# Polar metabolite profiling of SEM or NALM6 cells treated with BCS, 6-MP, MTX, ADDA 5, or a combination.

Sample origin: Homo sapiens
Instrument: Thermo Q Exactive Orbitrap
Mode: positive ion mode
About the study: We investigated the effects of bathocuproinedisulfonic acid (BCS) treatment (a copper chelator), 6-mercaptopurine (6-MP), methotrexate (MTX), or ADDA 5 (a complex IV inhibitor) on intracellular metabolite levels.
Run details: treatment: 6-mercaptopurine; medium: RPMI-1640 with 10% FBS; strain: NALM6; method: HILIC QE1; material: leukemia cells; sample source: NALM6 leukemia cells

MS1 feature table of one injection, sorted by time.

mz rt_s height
205.060 667 4.9e4
163.097 667 4.7e4
480.097 667 4.7e4
324.092 667 4.0e4
333.055 667 3.6e4
134.044 667 3.5e4
590.088 669 1.1e5
154.097 669 9.3e4
263.050 669 6.7e4
500.123 669 4.1e4
330.336 669 3.7e4
117.113 671 7.1e4
211.002 671 6.1e4
237.196 671 5.7e4
95.060 672 2.4e5
444.031 672 2.2e5
112.087 672 9.3e4
380.092 672 9.0e4
124.101 672 8.1e4
467.114 672 7.3e4
96.044 672 7.0e4
368.081 672 6.8e4
165.067 672 6.7e4
168.068 672 6.0e4
705.937 672 5.7e4
152.056 672 5.0e4
244.088 672 3.8e4
367.004 672 3.8e4
72.044 672 3.8e4
197.103 674 1.1e5
203.150 674 7.3e4
124.072 674 6.2e4
192.076 674 5.4e4
267.118 676 8.5e4
152.081 676 4.0e4
144.065 677 4.8e5
454.096 677 6.7e4
415.008 677 5.5e4
137.034 677 3.5e4
323.015 679 3.5e4
